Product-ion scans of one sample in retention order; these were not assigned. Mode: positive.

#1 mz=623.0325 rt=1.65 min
strong (>30%): 477.9881 540.0071 558.0186 623.0328
medium (5-30%): 289.9440 290.9313 291.9398 331.9543 351.9599 373.9665 393.9698 413.9766 415.9736 455.9871 457.9894 475.9940 478.9817 541.0128
weak (<5%): 125.9966 204.9735 269.9390 274.9305 287.9482 292.9226 309.9508 311.9507 329.9567 333.9533 349.9674 352.9475 353.9563 391.9759 395.9615 416.9613 559.0194

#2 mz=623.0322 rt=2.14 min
strong (>30%): 477.9909 540.0042 558.0158 623.0321
medium (5-30%): 269.9371 287.9477 289.9449 291.9388 331.9521 351.9583 393.9691 413.9761 415.9711 455.9888 457.9810 475.9926 541.0049
weak (<5%): 125.9957 204.9766 274.9356 290.9226 292.9234 309.9522 311.9457 329.9590 333.9524 349.9672 352.9460 353.9563 371.9704 391.9701 395.9684 411.9821 416.9601 478.9856 494.0057

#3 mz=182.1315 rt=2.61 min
strong (>30%): 124.0558 139.0793
medium (5-30%): 97.0977 105.0812 112.0544 113.0906 125.0552 126.0682 138.0712 140.0861 152.0509 153.0858 182.1321

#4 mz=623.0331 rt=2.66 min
strong (>30%): 477.9883 540.0074 558.0197 623.0342
medium (5-30%): 289.9439 331.9535 351.9592 373.9641 393.9685 413.9728 415.9720 455.9857 457.9843 475.9911 478.9794 539.9066 541.0010
weak (<5%): 125.9971 269.9369 287.9421 290.9258 291.9378 311.9483 333.9481 349.9670 352.9397 353.9501 411.9802 559.0136 602.0255

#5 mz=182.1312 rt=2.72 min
strong (>30%): 124.0548 139.0777 182.1300
medium (5-30%): 96.0617 112.0885 125.0596 126.0706 136.9534 138.0747 140.0827
weak (<5%): 96.0922 107.0647 110.0493 112.0554 112.1162 124.0155 124.0883 126.0271 135.0932 136.0465 141.0823

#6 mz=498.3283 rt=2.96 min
strong (>30%): 185.1686 213.1622
medium (5-30%): 104.1163 116.0761 120.0838 143.1266 155.0842 162.0690 171.1167 187.1065 199.1485 212.0955 213.0868 214.0583 214.1617 216.1087 223.0969 244.1251 263.0753 270.1828 284.1241 294.1901 312.2314 335.1108 496.2401 498.3336
weak (<5%): 121.0727 150.0625 188.0835 202.0850 212.0726 221.1206 230.0650 267.1224 315.1260 367.1342

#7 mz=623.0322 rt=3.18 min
strong (>30%): 477.9897 540.0059 558.0176 623.0340
medium (5-30%): 269.9358 289.9445 290.9274 291.9376 329.9596 331.9561 333.9496 351.9609 393.9710 413.9768 415.9714 455.9862 475.9936 478.9752 541.0074
weak (<5%): 125.9952 287.9503 292.9238 311.9480 349.9638 353.9521 373.9615 391.9763 395.9698 411.9780 414.9650 457.9716 559.0209

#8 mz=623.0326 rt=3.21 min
strong (>30%): 477.9863 540.0058 558.0168 623.0320
medium (5-30%): 287.9488 289.9459 290.9288 291.9343 331.9546 351.9617 353.9563 393.9704 395.9634 413.9739 415.9704 455.9845 457.9869 475.9913 541.0067
weak (<5%): 125.9968 269.9409 311.9382 329.9605 349.9587 373.9707 414.9622 416.9589 476.9899 478.9828 559.0128

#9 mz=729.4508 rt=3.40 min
strong (>30%): 227.1389 246.1842 353.1799 371.1938 729.4462
medium (5-30%): 130.0878 147.1158 171.0569 185.1699 240.1204 240.1443 258.1455 296.1594 297.1401 314.1754 354.1832 355.1619 357.2131 359.2623 372.1708 372.2021 416.2787 484.2740 485.2683 503.3148
weak (<5%): 171.1138 222.1330 227.0951 230.1587 242.1151 259.1508 315.1757 368.1313 404.1708 417.3000 616.3789

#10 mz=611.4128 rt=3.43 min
strong (>30%): 199.1810 227.1758
medium (5-30%): 116.0506 116.0791 129.1051 171.1200 171.1510 184.0745 187.1078 197.1115 199.1514 213.1464 228.1808 253.1908 270.1436 270.1772 281.2259 284.1969 298.2157 312.2324 326.2444 327.2486 355.2722 383.2654 397.2877 424.1651 425.3027 496.3520
weak (<5%): 138.0266 151.0747 225.2008 227.1124 283.1111 357.0758 369.2838 497.3564

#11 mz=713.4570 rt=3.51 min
strong (>30%): 227.1423 298.1780 355.1969 713.4516
medium (5-30%): 129.1069 147.1187 242.1495 246.1830 299.1873 356.2020 359.2601 416.2884 468.2838 469.2816 487.3175
weak (<5%): 113.0698 130.0908 183.1163 184.0868 185.1304 199.1387 243.1539 247.1805 252.1736 270.1854 299.1447 300.1784 341.2140 353.1633 356.1418 357.2047 389.1918 440.2839 468.2392 568.3454 571.2288

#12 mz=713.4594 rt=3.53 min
strong (>30%): 227.1410 298.1788 355.1942
medium (5-30%): 104.1118 130.0911 147.1078 157.1644 171.0825 184.0781 199.1244 242.1476 243.1585 246.1746 248.1509 256.1589 270.1709 278.1208 294.1469 299.1767 327.2500 355.0882 356.1685 356.2033 359.2621 416.2816 418.1721 433.1700 468.2752 470.2855 530.1688 534.9579 567.3408 597.2191 599.2258
weak (<5%): 185.2019 320.1271

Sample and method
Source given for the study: animalia
Instrument: maXis
Preparation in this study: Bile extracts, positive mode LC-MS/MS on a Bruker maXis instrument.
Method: positive mode LC-MS/MS, maXis
Material: bile
Dataset: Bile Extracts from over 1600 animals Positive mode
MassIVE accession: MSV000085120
